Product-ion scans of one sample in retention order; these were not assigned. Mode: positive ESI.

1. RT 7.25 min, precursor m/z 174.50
69.034 ; intensité 79
69.070 ; intensité 100
70.066 ; intensité 332
84.081 ; intensité 79
84.960 ; intensité 141
93.070 ; intensité 94
98.060 ; intensité 1000
99.064 ; intensité 139
110.062 ; intensité 104
114.054 ; intensité 83
120.079 ; intensité 102
128.071 ; intensité 320
129.068 ; intensité 90
133.063 ; intensité 81
135.045 ; intensité 164
141.956 ; intensité 100
146.062 ; intensité 118
149.023 ; intensité 484
152.072 ; intensité 150
154.070 ; intensité 173
154.123 ; intensité 677
155.124 ; intensité 169
158.097 ; intensité 133
162.112 ; intensité 459
163.040 ; intensité 159
163.112 ; intensité 79
170.100 ; intensité 138
172.132 ; intensité 90

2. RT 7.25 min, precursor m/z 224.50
59.057 ; intensité 130
85.028 ; intensité 1000
91.054 ; intensité 355
93.068 ; intensité 156
117.068 ; intensité 170
118.065 ; intensité 423
119.080 ; intensité 133
121.064 ; intensité 137
129.067 ; intensité 170
130.065 ; intensité 278
142.066 ; intensité 140
144.079 ; intensité 358
145.099 ; intensité 136
146.059 ; intensité 854
147.060 ; intensité 218
149.021 ; intensité 729
159.068 ; intensité 169
165.057 ; intensité 150
170.058 ; intensité 214
177.054 ; intensité 159
187.096 ; intensité 442
188.069 ; intensité 904
189.074 ; intensité 207
205.159 ; intensité 496
211.149 ; intensité 180
217.108 ; intensité 125
220.181 ; intensité 151
221.186 ; intensité 133

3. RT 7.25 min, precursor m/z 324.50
86.060 ; intensité 152
89.057 ; intensité 308
93.068 ; intensité 97
133.086 ; intensité 494
135.117 ; intensité 458
157.091 ; intensité 85
164.111 ; intensité 133
177.112 ; intensité 324
178.123 ; intensité 128
182.118 ; intensité 126
197.929 ; intensité 80
198.063 ; intensité 83
220.170 ; intensité 1000
221.173 ; intensité 122
249.164 ; intensité 111
283.175 ; intensité 152
301.139 ; intensité 126
302.150 ; intensité 86
302.177 ; intensité 94
305.156 ; intensité 119
305.225 ; intensité 456
306.224 ; intensité 107
317.135 ; intensité 149
318.193 ; intensité 396
319.195 ; intensité 146
320.138 ; intensité 106
321.134 ; intensité 191
322.215 ; intensité 94

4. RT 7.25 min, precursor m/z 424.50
114.891 ; intensité 113
147.065 ; intensité 146
149.024 ; intensité 118
185.118 ; intensité 306
207.035 ; intensité 324
221.083 ; intensité 235
295.103 ; intensité 253
341.022 ; intensité 125
351.198 ; intensité 132
366.240 ; intensité 210
392.257 ; intensité 139
395.229 ; intensité 209
401.252 ; intensité 471
402.243 ; intensité 215
404.196 ; intensité 771
405.209 ; intensité 133
406.187 ; intensité 128
407.174 ; intensité 168
408.166 ; intensité 159
409.188 ; intensité 1000
410.194 ; intensité 227
411.223 ; intensité 608
418.257 ; intensité 130
418.751 ; intensité 144
419.267 ; intensité 804
419.759 ; intensité 194
420.192 ; intensité 139
420.257 ; intensité 207

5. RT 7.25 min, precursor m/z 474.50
147.066 ; intensité 152
190.124 ; intensité 113
207.031 ; intensité 103
221.085 ; intensité 140
275.178 ; intensité 96
281.052 ; intensité 82
295.101 ; intensité 97
341.016 ; intensité 377
342.018 ; intensité 107
343.015 ; intensité 86
360.227 ; intensité 72
369.120 ; intensité 132
429.089 ; intensité 266
430.086 ; intensité 124
445.117 ; intensité 317
445.270 ; intensité 334
446.119 ; intensité 227
447.120 ; intensité 107
453.237 ; intensité 259
457.218 ; intensité 124
459.174 ; intensité 76
462.286 ; intensité 93
463.292 ; intensité 1000
464.294 ; intensité 314
465.298 ; intensité 113
467.247 ; intensité 122
469.206 ; intensité 293
471.757 ; intensité 82

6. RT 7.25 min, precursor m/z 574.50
459.283 ; intensité 116
475.284 ; intensité 160
483.255 ; intensité 180
485.270 ; intensité 222
487.288 ; intensité 156
505.299 ; intensité 123
543.345 ; intensité 223
550.808 ; intensité 153
551.363 ; intensité 160
552.214 ; intensité 166
554.333 ; intensité 224
556.331 ; intensité 243
557.317 ; intensité 180
558.290 ; intensité 205
559.259 ; intensité 122
559.310 ; intensité 283
559.362 ; intensité 141
560.324 ; intensité 193
561.293 ; intensité 135
562.278 ; intensité 167
562.328 ; intensité 135
563.345 ; intensité 130
567.338 ; intensité 123
568.344 ; intensité 319
569.321 ; intensité 130
570.269 ; intensité 1000
571.279 ; intensité 254
572.347 ; intensité 902

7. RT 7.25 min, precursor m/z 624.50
221.087 ; intensité 73
281.052 ; intensité 47
317.188 ; intensité 46
355.073 ; intensité 231
356.073 ; intensité 68
357.068 ; intensité 47
485.290 ; intensité 47
531.319 ; intensité 107
553.306 ; intensité 57
572.342 ; intensité 49
586.363 ; intensité 81
587.366 ; intensité 47
598.360 ; intensité 60
601.390 ; intensité 59
603.369 ; intensité 49
610.186 ; intensité 362
610.315 ; intensité 103
611.189 ; intensité 188
611.306 ; intensité 61
612.187 ; intensité 156
612.325 ; intensité 143
613.189 ; intensité 77
613.340 ; intensité 83
614.350 ; intensité 150
616.374 ; intensité 1000
617.377 ; intensité 418
618.383 ; intensité 160
621.371 ; intensité 54

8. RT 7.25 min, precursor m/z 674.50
429.089 ; intensité 84
430.083 ; intensité 35
569.277 ; intensité 81
598.361 ; intensité 43
616.377 ; intensité 94
617.366 ; intensité 58
638.347 ; intensité 43
639.348 ; intensité 36
641.372 ; intensité 46
650.314 ; intensité 51
651.327 ; intensité 98
652.359 ; intensité 112
653.364 ; intensité 75
654.331 ; intensité 1000
655.331 ; intensité 428
655.412 ; intensité 41
656.359 ; intensité 710
657.362 ; intensité 300
658.366 ; intensité 73
663.390 ; intensité 40
665.409 ; intensité 37
666.389 ; intensité 35
667.389 ; intensité 71
668.373 ; intensité 147
669.360 ; intensité 71
670.335 ; intensité 372
671.375 ; intensité 172
672.335 ; intensité 484

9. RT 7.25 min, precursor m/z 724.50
428.250 ; intensité 252
558.349 ; intensité 255
598.354 ; intensité 350
624.378 ; intensité 465
625.402 ; intensité 287
638.338 ; intensité 271
642.377 ; intensité 1000
643.394 ; intensité 345
683.417 ; intensité 976
686.411 ; intensité 299
697.418 ; intensité 568
702.336 ; intensité 265
705.128 ; intensité 341
705.393 ; intensité 457
707.417 ; intensité 476
709.418 ; intensité 649
710.433 ; intensité 957
711.401 ; intensité 363
713.425 ; intensité 250
715.359 ; intensité 249
716.437 ; intensité 229
717.410 ; intensité 654
718.417 ; intensité 344
720.323 ; intensité 574
720.456 ; intensité 249
721.373 ; intensité 924
721.884 ; intensité 251
722.374 ; intensité 250

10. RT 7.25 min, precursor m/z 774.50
725.400 ; intensité 65
727.446 ; intensité 225
728.450 ; intensité 94
737.374 ; intensité 63
741.483 ; intensité 49
743.434 ; intensité 54
750.424 ; intensité 349
751.427 ; intensité 182
752.436 ; intensité 155
753.410 ; intensité 217
753.488 ; intensité 39
754.414 ; intensité 42
755.398 ; intensité 57
756.452 ; intensité 94
758.213 ; intensité 185
758.438 ; intensité 49
759.225 ; intensité 158
760.233 ; intensité 47
762.231 ; intensité 72
763.397 ; intensité 37
764.430 ; intensité 63
765.405 ; intensité 1000
766.402 ; intensité 555
767.432 ; intensité 1000
768.433 ; intensité 413
769.432 ; intensité 154
770.428 ; intensité 72
772.487 ; intensité 49

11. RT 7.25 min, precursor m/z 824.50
688.442 ; intensité 612
728.441 ; intensité 399
749.445 ; intensité 465
767.420 ; intensité 442
791.486 ; intensité 297
794.477 ; intensité 298
802.465 ; intensité 419
803.349 ; intensité 898
804.379 ; intensité 359
804.518 ; intensité 332
805.490 ; intensité 659
806.447 ; intensité 664
808.447 ; intensité 452
809.442 ; intensité 1000
811.364 ; intensité 304
811.417 ; intensité 423
811.466 ; intensité 361
815.383 ; intensité 724
816.374 ; intensité 784
817.291 ; intensité 483
817.488 ; intensité 725
818.390 ; intensité 363
820.504 ; intensité 578
822.461 ; intensité 363

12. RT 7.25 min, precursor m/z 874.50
644.459 ; intensité 75
768.375 ; intensité 105
818.321 ; intensité 84
825.502 ; intensité 134
836.479 ; intensité 166
838.326 ; intensité 85
838.525 ; intensité 129
839.506 ; intensité 110
851.442 ; intensité 118
852.046 ; intensité 111
852.452 ; intensité 155
853.517 ; intensité 198
854.361 ; intensité 135
858.489 ; intensité 86
859.536 ; intensité 99
860.491 ; intensité 1000
861.490 ; intensité 568
862.499 ; intensité 330
863.504 ; intensité 162
863.602 ; intensité 112
864.484 ; intensité 387
865.457 ; intensité 243
866.470 ; intensité 156
868.424 ; intensité 186
870.470 ; intensité 150
872.430 ; intensité 100

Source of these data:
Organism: Homo sapiens
MS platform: TripleTOF 5600+
Run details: method: SWATH positive mode; material: serum; clinical group: NASH without carcinoma
Study: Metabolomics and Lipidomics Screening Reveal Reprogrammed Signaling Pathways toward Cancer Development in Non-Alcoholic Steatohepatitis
